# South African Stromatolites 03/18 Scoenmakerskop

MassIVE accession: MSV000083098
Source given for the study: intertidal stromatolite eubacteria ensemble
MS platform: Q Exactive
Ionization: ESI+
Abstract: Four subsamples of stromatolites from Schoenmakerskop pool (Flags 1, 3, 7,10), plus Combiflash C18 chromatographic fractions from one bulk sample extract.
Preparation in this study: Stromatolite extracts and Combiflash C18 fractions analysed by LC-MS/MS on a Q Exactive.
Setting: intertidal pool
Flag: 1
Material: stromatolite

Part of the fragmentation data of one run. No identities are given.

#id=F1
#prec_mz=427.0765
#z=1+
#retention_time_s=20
| MZ | RelativeIntensity % |
| ----- | ----- |
| 261.028 | 100 |
| 279.039 | 44 |
| 201.007 | 33 |
| 321.050 | 28 |
| 243.018 | 27 |
| 219.017 | 26 |
| 427.077 | 17 |
| 170.996 | 16 |
| 189.008 | 16 |
| 158.996 | 15 |
| 291.039 | 13 |
| 177.007 | 12 |
| 237.028 | 12 |
| 98.975 | 12 |
| 182.997 | 8 |
| 265.023 | 8 |
| 116.986 | 6 |
| 143.002 | 5 |
END

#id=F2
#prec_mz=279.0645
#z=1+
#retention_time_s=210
| MZ | RelativeIntensity % |
| ----- | ----- |
| 279.065 | 100 |
| 142.939 | 59 |
| 80.948 | 23 |
| 238.140 | 5 |
| 149.024 | 5 |
END

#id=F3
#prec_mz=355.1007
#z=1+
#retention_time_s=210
| MZ | RelativeIntensity % |
| ----- | ----- |
| 291.058 | 100 |
| 211.101 | 52 |
| 309.068 | 46 |
| 229.112 | 14 |
| 314.074 | 9 |
| 227.096 | 8 |
| 273.047 | 6 |
| 193.090 | 5 |
| 209.085 | 4 |
| 332.085 | 2 |
| 234.117 | 2 |
| 308.900 | 2 |
END

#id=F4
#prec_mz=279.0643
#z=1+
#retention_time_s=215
| MZ | RelativeIntensity % |
| ----- | ----- |
| 279.064 | 100 |
| 142.939 | 62 |
| 80.948 | 16 |
| 149.023 | 4 |
| 184.111 | 3 |
END

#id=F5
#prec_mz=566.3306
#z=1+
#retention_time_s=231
| MZ | RelativeIntensity % |
| ----- | ----- |
| 479.262 | 100 |
| 566.331 | 22 |
| 463.267 | 17 |
| 507.254 | 6 |
| 499.388 | 3 |
| 321.210 | 2 |
| 304.668 | 2 |
| 330.100 | 2 |
END

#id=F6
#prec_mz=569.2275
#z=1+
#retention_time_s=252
| MZ | RelativeIntensity % |
| ----- | ----- |
| 287.132 | 100 |
| 293.054 | 69 |
| 523.223 | 57 |
| 158.997 | 41 |
| 305.142 | 39 |
| 177.007 | 32 |
| 275.043 | 25 |
| 98.976 | 21 |
| 199.028 | 20 |
| 131.002 | 19 |
| 149.012 | 17 |
| 347.154 | 15 |
| 311.065 | 15 |
| 219.019 | 12 |
| 112.991 | 11 |
| 173.012 | 11 |
| 203.023 | 10 |
| 185.013 | 9 |
END

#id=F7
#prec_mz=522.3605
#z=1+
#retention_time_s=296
| MZ | RelativeIntensity % |
| ----- | ----- |
| 184.074 | 100 |
| 236.150 | 70 |
| 504.370 | 16 |
| 86.097 | 10 |
| 435.297 | 7 |
| 144.102 | 6 |
| 125.000 | 4 |
| 104.107 | 2 |
| 434.296 | 2 |
END

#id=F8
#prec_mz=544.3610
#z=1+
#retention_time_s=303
| MZ | RelativeIntensity % |
| ----- | ----- |
| 457.293 | 100 |
| 544.361 | 49 |
| 441.299 | 18 |
| 485.283 | 9 |
| 104.107 | 9 |
END

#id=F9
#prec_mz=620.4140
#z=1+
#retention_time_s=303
| MZ | RelativeIntensity % |
| ----- | ----- |
| 533.345 | 100 |
| 620.411 | 41 |
| 501.320 | 33 |
| 529.315 | 15 |
| 517.351 | 13 |
| 261.281 | 5 |
| 485.323 | 5 |
| 132.837 | 4 |
| 224.097 | 4 |
| 256.200 | 4 |
END

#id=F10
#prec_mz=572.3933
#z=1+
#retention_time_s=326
| MZ | RelativeIntensity % |
| ----- | ----- |
| 485.325 | 100 |
| 572.393 | 49 |
| 469.329 | 20 |
| 513.320 | 2 |
END

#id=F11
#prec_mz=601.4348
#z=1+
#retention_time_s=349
| MZ | RelativeIntensity % |
| ----- | ----- |
| 555.430 | 100 |
| 327.221 | 24 |
| 553.413 | 23 |
| 339.221 | 18 |
| 325.206 | 18 |
| 601.433 | 12 |
| 535.403 | 11 |
| 537.420 | 8 |
| 343.216 | 7 |
| 517.394 | 6 |
| 337.206 | 6 |
| 311.190 | 6 |
| 393.267 | 6 |
| 355.251 | 5 |
| 355.219 | 5 |
| 381.267 | 4 |
| 379.252 | 4 |
| 519.411 | 3 |
END

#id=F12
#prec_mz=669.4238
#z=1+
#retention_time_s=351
| MZ | RelativeIntensity % |
| ----- | ----- |
| 577.412 | 100 |
| 539.466 | 14 |
| 575.399 | 13 |
| 623.420 | 12 |
| 557.382 | 4 |
| 377.199 | 4 |
| 419.249 | 4 |
| 365.199 | 3 |
| 573.380 | 3 |
| 361.207 | 3 |
| 669.422 | 3 |
| 433.268 | 2 |
| 296.819 | 2 |
END

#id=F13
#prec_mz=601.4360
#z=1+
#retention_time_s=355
| MZ | RelativeIntensity % |
| ----- | ----- |
| 555.430 | 100 |
| 553.416 | 23 |
| 327.222 | 17 |
| 339.221 | 17 |
| 325.205 | 12 |
| 535.400 | 11 |
| 311.190 | 8 |
| 537.420 | 8 |
| 337.207 | 8 |
| 601.437 | 7 |
| 343.216 | 7 |
| 393.268 | 6 |
| 355.213 | 5 |
| 517.394 | 5 |
| 547.046 | 5 |
| 91.905 | 5 |
| 546.484 | 4 |
| 252.054 | 4 |
END

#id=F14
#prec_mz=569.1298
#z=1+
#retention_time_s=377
| MZ | RelativeIntensity % |
| ----- | ----- |
| 459.202 | 100 |
| 461.200 | 40 |
| 533.154 | 32 |
| 175.048 | 22 |
| 495.180 | 14 |
| 423.226 | 13 |
| 149.069 | 12 |
| 497.177 | 11 |
| 531.154 | 10 |
| 176.055 | 3 |
| 275.101 | 2 |
| 148.061 | 2 |
END

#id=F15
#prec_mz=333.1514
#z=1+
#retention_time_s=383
| MZ | RelativeIntensity % |
| ----- | ----- |
| 333.152 | 100 |
| 331.136 | 20 |
| 150.063 | 17 |
| 149.060 | 17 |
| 329.120 | 10 |
| 128.954 | 8 |
| 91.905 | 8 |
| 281.098 | 7 |
| 241.052 | 6 |
| 92.977 | 4 |
END

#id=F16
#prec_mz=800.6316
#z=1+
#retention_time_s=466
| MZ | RelativeIntensity % |
| ----- | ----- |
| 713.571 | 100 |
| 184.074 | 99 |
| 800.636 | 55 |
| 726.608 | 24 |
| 195.003 | 10 |
| 113.060 | 9 |
| 86.097 | 9 |
| 125.000 | 6 |
| 85.029 | 4 |
| 726.718 | 4 |
| 91.907 | 4 |
| 117.995 | 4 |
| 176.825 | 3 |
| 181.936 | 3 |
| 102.011 | 3 |
| 183.991 | 3 |
END

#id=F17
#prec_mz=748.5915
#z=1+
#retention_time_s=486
| MZ | RelativeIntensity % |
| ----- | ----- |
| 184.074 | 100 |
| 661.537 | 15 |
| 86.097 | 10 |
| 125.000 | 4 |
| 674.574 | 3 |
END

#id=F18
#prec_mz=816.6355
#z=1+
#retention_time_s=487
| MZ | RelativeIntensity % |
| ----- | ----- |
| 695.558 | 100 |
| 140.068 | 81 |
| 816.638 | 67 |
| 729.576 | 30 |
| 754.631 | 20 |
| 417.299 | 19 |
| 184.073 | 12 |
| 651.471 | 7 |
| 398.950 | 7 |
| 347.159 | 7 |
| 207.878 | 7 |
| 254.192 | 7 |
| 139.849 | 5 |
END

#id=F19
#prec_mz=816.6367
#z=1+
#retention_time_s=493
| MZ | RelativeIntensity % |
| ----- | ----- |
| 695.559 | 100 |
| 140.068 | 73 |
| 816.642 | 53 |
| 729.573 | 24 |
| 184.073 | 15 |
| 754.631 | 13 |
| 417.297 | 12 |
| 431.313 | 11 |
| 699.563 | 7 |
| 146.982 | 7 |
| 417.128 | 6 |
| 93.119 | 6 |
| 220.756 | 6 |
| 196.068 | 5 |
END

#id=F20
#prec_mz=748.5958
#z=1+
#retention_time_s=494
| MZ | RelativeIntensity % |
| ----- | ----- |
| 184.074 | 100 |
| 661.540 | 13 |
| 86.097 | 11 |
| 125.000 | 5 |
| 674.574 | 3 |
END

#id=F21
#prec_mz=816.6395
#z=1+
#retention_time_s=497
| MZ | RelativeIntensity % |
| ----- | ----- |
| 695.559 | 100 |
| 140.068 | 76 |
| 816.646 | 64 |
| 729.574 | 27 |
| 754.633 | 20 |
| 417.297 | 18 |
| 184.073 | 11 |
| 757.518 | 8 |
| 196.811 | 7 |
| 431.318 | 7 |
| 303.318 | 7 |
| 699.559 | 7 |
| 250.087 | 5 |
| 223.104 | 5 |
| 236.038 | 5 |
END

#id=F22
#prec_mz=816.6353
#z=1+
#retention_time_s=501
| MZ | RelativeIntensity % |
| ----- | ----- |
| 695.559 | 100 |
| 140.068 | 62 |
| 816.641 | 54 |
| 729.572 | 23 |
| 754.627 | 14 |
| 417.297 | 12 |
| 184.074 | 12 |
| 757.522 | 11 |
| 431.316 | 9 |
| 91.903 | 9 |
| 699.556 | 8 |
| 146.982 | 6 |
| 310.970 | 5 |
| 389.232 | 5 |
| 205.020 | 5 |
| 235.048 | 5 |
| 401.326 | 5 |
| 124.937 | 4 |
END

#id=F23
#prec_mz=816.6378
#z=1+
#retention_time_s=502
| MZ | RelativeIntensity % |
| ----- | ----- |
| 695.558 | 100 |
| 816.640 | 66 |
| 140.068 | 66 |
| 729.565 | 28 |
| 417.297 | 13 |
| 754.629 | 11 |
| 91.903 | 10 |
| 184.074 | 10 |
| 198.022 | 7 |
| 651.940 | 6 |
| 452.418 | 6 |
| 303.193 | 6 |
| 98.097 | 6 |
| 536.895 | 6 |
| 79.065 | 5 |
| 137.074 | 5 |
| 114.928 | 4 |
END

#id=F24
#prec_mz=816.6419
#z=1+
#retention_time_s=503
| MZ | RelativeIntensity % |
| ----- | ----- |
| 695.558 | 100 |
| 140.068 | 73 |
| 816.647 | 55 |
| 729.576 | 29 |
| 417.298 | 17 |
| 184.074 | 15 |
| 754.634 | 14 |
| 699.555 | 9 |
| 431.313 | 8 |
| 423.410 | 6 |
| 340.250 | 6 |
| 803.921 | 6 |
| 525.509 | 6 |
| 146.982 | 5 |
| 680.247 | 5 |
| 328.293 | 5 |
| 98.097 | 5 |
| 363.157 | 5 |
END

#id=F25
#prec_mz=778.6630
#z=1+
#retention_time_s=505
| MZ | RelativeIntensity % |
| ----- | ----- |
| 778.657 | 100 |
| 236.150 | 70 |
| 500.394 | 22 |
| 514.410 | 20 |
| 496.399 | 11 |
| 482.384 | 10 |
| 144.102 | 10 |
| 146.982 | 6 |
| 184.074 | 5 |
| 657.544 | 3 |
| 595.462 | 2 |
| 86.097 | 2 |
| 162.113 | 2 |
| 697.605 | 2 |
| 83.086 | 2 |
| 249.780 | 2 |
| 211.242 | 2 |
| 140.068 | 2 |
END

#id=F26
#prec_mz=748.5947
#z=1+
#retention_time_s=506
| MZ | RelativeIntensity % |
| ----- | ----- |
| 184.074 | 100 |
| 661.539 | 12 |
| 86.097 | 11 |
| 125.000 | 5 |
| 385.274 | 3 |
| 674.574 | 2 |
END

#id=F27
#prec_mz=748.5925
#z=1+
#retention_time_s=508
| MZ | RelativeIntensity % |
| ----- | ----- |
| 184.074 | 100 |
| 661.538 | 13 |
| 86.097 | 9 |
| 125.000 | 5 |
| 674.575 | 3 |
| 385.275 | 3 |
END

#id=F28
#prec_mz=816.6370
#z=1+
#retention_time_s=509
| MZ | RelativeIntensity % |
| ----- | ----- |
| 695.558 | 100 |
| 140.068 | 64 |
| 816.644 | 43 |
| 729.570 | 23 |
| 754.637 | 17 |
| 417.298 | 15 |
| 184.073 | 14 |
| 91.905 | 8 |
| 431.316 | 6 |
| 461.469 | 4 |
| 683.153 | 4 |
| 254.161 | 3 |
| 202.107 | 3 |
END

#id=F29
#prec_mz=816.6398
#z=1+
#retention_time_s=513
| MZ | RelativeIntensity % |
| ----- | ----- |
| 695.559 | 100 |
| 140.068 | 75 |
| 816.640 | 59 |
| 729.564 | 27 |
| 184.074 | 14 |
| 417.299 | 14 |
| 431.313 | 10 |
| 754.632 | 9 |
| 91.904 | 9 |
| 699.554 | 6 |
| 794.972 | 5 |
| 146.982 | 5 |
| 231.129 | 4 |
| 95.086 | 4 |
| 438.262 | 4 |
| 234.003 | 4 |
| 124.937 | 4 |
| 152.129 | 4 |
END

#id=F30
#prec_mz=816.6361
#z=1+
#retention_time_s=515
| MZ | RelativeIntensity % |
| ----- | ----- |
| 695.558 | 100 |
| 140.068 | 66 |
| 816.640 | 52 |
| 729.574 | 22 |
| 417.298 | 16 |
| 184.074 | 14 |
| 754.631 | 11 |
| 699.553 | 10 |
| 757.521 | 7 |
| 91.906 | 7 |
| 431.319 | 7 |
| 146.983 | 6 |
| 766.344 | 5 |
| 377.307 | 5 |
| 98.096 | 4 |
END

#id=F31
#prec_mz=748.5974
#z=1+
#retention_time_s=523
| MZ | RelativeIntensity % |
| ----- | ----- |
| 184.074 | 100 |
| 661.540 | 15 |
| 748.605 | 11 |
| 86.097 | 9 |
| 125.000 | 5 |
| 674.576 | 3 |
END

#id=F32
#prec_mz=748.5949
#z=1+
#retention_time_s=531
| MZ | RelativeIntensity % |
| ----- | ----- |
| 184.073 | 100 |
| 661.537 | 14 |
| 748.603 | 11 |
| 86.097 | 10 |
| 125.000 | 5 |
| 674.571 | 3 |
END

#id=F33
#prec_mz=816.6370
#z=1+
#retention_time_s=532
| MZ | RelativeIntensity % |
| ----- | ----- |
| 695.559 | 100 |
| 140.068 | 80 |
| 816.640 | 59 |
| 729.568 | 29 |
| 417.297 | 20 |
| 754.630 | 13 |
| 699.553 | 12 |
| 431.314 | 10 |
| 184.074 | 6 |
| 340.712 | 4 |
| 453.734 | 4 |
| 672.722 | 4 |
| 299.237 | 4 |
| 116.848 | 4 |
| 228.971 | 4 |
| 146.982 | 3 |
END

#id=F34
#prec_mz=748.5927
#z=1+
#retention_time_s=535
| MZ | RelativeIntensity % |
| ----- | ----- |
| 184.074 | 100 |
| 661.538 | 14 |
| 748.602 | 10 |
| 568.530 | 10 |
| 86.097 | 8 |
| 550.519 | 7 |
| 586.537 | 5 |
| 284.295 | 5 |
| 125.000 | 4 |
| 266.285 | 4 |
| 95.086 | 3 |
| 81.070 | 3 |
| 674.577 | 3 |
END

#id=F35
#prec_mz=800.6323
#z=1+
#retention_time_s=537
| MZ | RelativeIntensity % |
| ----- | ----- |
| 184.074 | 100 |
| 713.570 | 51 |
| 800.637 | 35 |
| 726.601 | 10 |
| 86.097 | 10 |
| 125.000 | 4 |
| 417.298 | 4 |
| 113.060 | 4 |
| 431.315 | 3 |
| 91.904 | 2 |
| 195.003 | 2 |
END

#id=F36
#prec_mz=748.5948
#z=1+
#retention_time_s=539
| MZ | RelativeIntensity % |
| ----- | ----- |
| 184.074 | 100 |
| 661.538 | 13 |
| 748.606 | 12 |
| 86.097 | 10 |
| 125.000 | 4 |
| 568.531 | 4 |
| 586.539 | 3 |
| 284.295 | 2 |
| 674.575 | 2 |
| 550.519 | 2 |
END

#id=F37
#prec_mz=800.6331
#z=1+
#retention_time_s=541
| MZ | RelativeIntensity % |
| ----- | ----- |
| 184.074 | 100 |
| 713.569 | 59 |
| 800.639 | 42 |
| 86.097 | 12 |
| 726.602 | 11 |
| 113.060 | 5 |
| 125.000 | 5 |
| 431.314 | 3 |
| 195.003 | 3 |
| 417.301 | 2 |
END

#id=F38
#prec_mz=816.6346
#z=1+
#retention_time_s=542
| MZ | RelativeIntensity % |
| ----- | ----- |
| 695.559 | 100 |
| 816.638 | 61 |
| 140.068 | 60 |
| 729.575 | 25 |
| 417.300 | 16 |
| 754.632 | 12 |
| 431.315 | 9 |
| 699.549 | 8 |
| 184.074 | 8 |
| 91.905 | 5 |
| 146.982 | 4 |
| 81.071 | 4 |
| 713.561 | 4 |
| 413.303 | 3 |
| 578.639 | 3 |
| 555.877 | 3 |
| 199.176 | 3 |
| 114.089 | 3 |
END

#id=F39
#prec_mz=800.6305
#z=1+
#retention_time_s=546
| MZ | RelativeIntensity % |
| ----- | ----- |
| 184.074 | 100 |
| 713.570 | 41 |
| 800.639 | 26 |
| 86.097 | 12 |
| 726.601 | 8 |
| 125.000 | 6 |
| 113.060 | 4 |
| 431.314 | 3 |
| 417.299 | 2 |
END

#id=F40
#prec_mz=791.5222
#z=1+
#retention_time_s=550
| MZ | RelativeIntensity % |
| ----- | ----- |
| 791.526 | 100 |
| 198.974 | 26 |
| 184.074 | 23 |
| 497.309 | 21 |
| 704.588 | 9 |
| 535.289 | 8 |
| 670.547 | 8 |
| 91.905 | 6 |
| 185.077 | 4 |
| 140.068 | 4 |
| 313.276 | 4 |
| 85.029 | 4 |
| 461.771 | 3 |
| 353.847 | 3 |
| 105.135 | 3 |
END

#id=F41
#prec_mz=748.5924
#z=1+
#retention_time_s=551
| MZ | RelativeIntensity % |
| ----- | ----- |
| 184.074 | 100 |
| 661.538 | 13 |
| 86.097 | 11 |
| 125.000 | 5 |
| 674.575 | 3 |
| 576.507 | 3 |
| 95.086 | 2 |
END

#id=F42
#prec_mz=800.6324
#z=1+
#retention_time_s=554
| MZ | RelativeIntensity % |
| ----- | ----- |
| 184.074 | 100 |
| 713.569 | 45 |
| 800.636 | 37 |
| 86.097 | 12 |
| 726.601 | 10 |
| 125.000 | 6 |
| 113.060 | 3 |
| 417.299 | 3 |
| 431.315 | 3 |
| 195.003 | 3 |
| 146.982 | 2 |
END

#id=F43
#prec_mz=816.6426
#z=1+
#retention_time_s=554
| MZ | RelativeIntensity % |
| ----- | ----- |
| 695.559 | 100 |
| 140.068 | 59 |
| 816.640 | 56 |
| 729.571 | 27 |
| 417.299 | 11 |
| 699.550 | 10 |
| 184.074 | 10 |
| 431.313 | 9 |
| 754.631 | 8 |
| 91.906 | 5 |
| 713.573 | 4 |
| 391.322 | 3 |
| 756.662 | 3 |
| 95.085 | 3 |
| 86.096 | 3 |
| 515.216 | 3 |
| 146.981 | 3 |
| 122.058 | 3 |
END

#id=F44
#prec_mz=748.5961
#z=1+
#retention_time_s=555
| MZ | RelativeIntensity % |
| ----- | ----- |
| 184.074 | 100 |
| 661.537 | 17 |
| 86.097 | 10 |
| 125.000 | 5 |
| 576.506 | 4 |
| 674.567 | 4 |
| 95.086 | 2 |
END

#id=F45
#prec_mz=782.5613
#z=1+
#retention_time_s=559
| MZ | RelativeIntensity % |
| ----- | ----- |
| 184.074 | 100 |
| 146.982 | 17 |
| 86.097 | 16 |
| 599.500 | 8 |
| 782.564 | 7 |
| 723.495 | 6 |
| 252.144 | 6 |
| 125.000 | 5 |
| 577.518 | 3 |
| 95.086 | 3 |
| 695.520 | 3 |
| 518.408 | 2 |
| 118.086 | 2 |
END

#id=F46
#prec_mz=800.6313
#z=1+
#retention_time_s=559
| MZ | RelativeIntensity % |
| ----- | ----- |
| 184.074 | 100 |
| 713.570 | 48 |
| 800.637 | 30 |
| 726.602 | 10 |
| 86.097 | 9 |
| 125.000 | 4 |
| 113.060 | 4 |
| 195.003 | 3 |
| 431.315 | 3 |
END

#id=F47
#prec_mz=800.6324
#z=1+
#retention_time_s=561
| MZ | RelativeIntensity % |
| ----- | ----- |
| 184.074 | 100 |
| 713.570 | 46 |
| 800.636 | 32 |
| 86.097 | 11 |
| 726.601 | 8 |
| 125.000 | 5 |
| 113.060 | 4 |
| 431.313 | 4 |
| 417.297 | 2 |
END

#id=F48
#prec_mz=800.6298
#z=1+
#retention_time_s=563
| MZ | RelativeIntensity % |
| ----- | ----- |
| 184.074 | 100 |
| 713.570 | 35 |
| 800.635 | 22 |
| 86.097 | 12 |
| 726.601 | 6 |
| 125.000 | 6 |
| 113.060 | 3 |
| 417.298 | 2 |
| 195.003 | 2 |
END

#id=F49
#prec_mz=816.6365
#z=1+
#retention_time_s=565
| MZ | RelativeIntensity % |
| ----- | ----- |
| 695.560 | 100 |
| 140.068 | 64 |
| 816.638 | 61 |
| 729.572 | 19 |
| 417.297 | 18 |
| 184.073 | 13 |
| 754.633 | 13 |
| 431.315 | 10 |
| 91.904 | 4 |
| 146.982 | 4 |
| 86.097 | 4 |
| 95.086 | 3 |
| 122.058 | 3 |
| 699.554 | 3 |
| 746.729 | 3 |
| 181.995 | 3 |
| 627.328 | 3 |
| 744.529 | 3 |
END

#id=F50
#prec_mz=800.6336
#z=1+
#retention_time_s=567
| MZ | RelativeIntensity % |
| ----- | ----- |
| 184.074 | 100 |
| 713.569 | 48 |
| 800.637 | 32 |
| 86.097 | 12 |
| 726.602 | 9 |
| 125.000 | 5 |
| 113.060 | 4 |
| 195.003 | 3 |
| 431.314 | 3 |
| 417.298 | 3 |
END

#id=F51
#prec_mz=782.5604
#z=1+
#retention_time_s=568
| MZ | RelativeIntensity % |
| ----- | ----- |
| 184.074 | 100 |
| 146.982 | 23 |
| 86.097 | 21 |
| 782.564 | 12 |
| 599.502 | 10 |
| 252.145 | 9 |
| 723.494 | 8 |
| 695.524 | 4 |
| 516.390 | 3 |
| 125.000 | 3 |
| 95.086 | 3 |
| 518.406 | 3 |
| 577.519 | 3 |
| 118.086 | 3 |
| 81.070 | 2 |
END

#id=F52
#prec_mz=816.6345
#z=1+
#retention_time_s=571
| MZ | RelativeIntensity % |
| ----- | ----- |
| 695.558 | 100 |
| 140.068 | 71 |
| 816.638 | 70 |
| 184.073 | 24 |
| 729.568 | 23 |
| 431.313 | 15 |
| 417.297 | 14 |
| 754.629 | 14 |
| 699.554 | 11 |
| 86.097 | 4 |
| 713.559 | 4 |
| 391.322 | 4 |
| 151.171 | 4 |
| 142.835 | 4 |
| 471.945 | 4 |
| 130.936 | 4 |
| 179.868 | 3 |
END

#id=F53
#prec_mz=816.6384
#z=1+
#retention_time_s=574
| MZ | RelativeIntensity % |
| ----- | ----- |
| 695.559 | 100 |
| 140.068 | 62 |
| 816.635 | 51 |
| 729.570 | 21 |
| 184.074 | 15 |
| 754.629 | 13 |
| 417.299 | 12 |
| 699.555 | 7 |
| 431.316 | 6 |
| 713.561 | 5 |
| 391.322 | 4 |
| 95.086 | 3 |
| 160.860 | 3 |
| 313.306 | 3 |
| 146.982 | 2 |
| 101.138 | 2 |
END

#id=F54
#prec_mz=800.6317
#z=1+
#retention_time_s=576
| MZ | RelativeIntensity % |
| ----- | ----- |
| 184.073 | 100 |
| 713.570 | 41 |
| 800.638 | 32 |
| 86.097 | 11 |
| 726.599 | 9 |
| 125.000 | 4 |
| 113.060 | 3 |
| 195.003 | 3 |
| 417.299 | 2 |
END

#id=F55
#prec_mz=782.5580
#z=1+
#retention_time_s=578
| MZ | RelativeIntensity % |
| ----- | ----- |
| 184.074 | 100 |
| 146.982 | 20 |
| 86.097 | 16 |
| 252.144 | 16 |
| 599.500 | 9 |
| 723.491 | 7 |
| 516.387 | 7 |
| 125.000 | 6 |
| 695.519 | 5 |
| 118.086 | 4 |
| 518.404 | 4 |
| 95.086 | 4 |
| 500.395 | 3 |
| 498.379 | 3 |
| 91.903 | 2 |
| 81.070 | 2 |
END

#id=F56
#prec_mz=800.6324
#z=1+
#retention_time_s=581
| MZ | RelativeIntensity % |
| ----- | ----- |
| 184.074 | 100 |
| 713.570 | 46 |
| 800.636 | 30 |
| 86.097 | 11 |
| 726.601 | 10 |
| 125.000 | 6 |
| 417.299 | 3 |
| 113.060 | 3 |
END

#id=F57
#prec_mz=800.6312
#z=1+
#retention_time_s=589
| MZ | RelativeIntensity % |
| ----- | ----- |
| 184.074 | 100 |
| 713.571 | 42 |
| 800.638 | 28 |
| 86.097 | 9 |
| 726.603 | 7 |
| 125.000 | 4 |
| 417.300 | 3 |
| 431.315 | 3 |
| 113.060 | 3 |
END

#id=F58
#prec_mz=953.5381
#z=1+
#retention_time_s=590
| MZ | RelativeIntensity % |
| ----- | ----- |
| 953.547 | 100 |
| 675.243 | 75 |
| 587.228 | 65 |
| 643.217 | 49 |
| 545.223 | 34 |
| 515.207 | 28 |
| 571.233 | 25 |
| 615.221 | 23 |
| 649.225 | 14 |
| 588.233 | 14 |
| 517.224 | 12 |
| 91.902 | 10 |
| 681.254 | 10 |
| 605.238 | 10 |
| 91.907 | 9 |
| 280.892 | 7 |
| 260.261 | 6 |
END

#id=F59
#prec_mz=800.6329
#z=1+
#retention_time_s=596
| MZ | RelativeIntensity % |
| ----- | ----- |
| 184.074 | 100 |
| 713.570 | 47 |
| 800.637 | 34 |
| 726.599 | 10 |
| 86.097 | 10 |
| 125.000 | 4 |
| 113.060 | 3 |
| 195.003 | 3 |
| 417.300 | 2 |
END

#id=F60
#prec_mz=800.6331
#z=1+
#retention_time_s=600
| MZ | RelativeIntensity % |
| ----- | ----- |
| 184.074 | 100 |
| 713.570 | 48 |
| 800.640 | 30 |
| 86.097 | 12 |
| 726.605 | 10 |
| 125.000 | 6 |
| 113.060 | 2 |
END
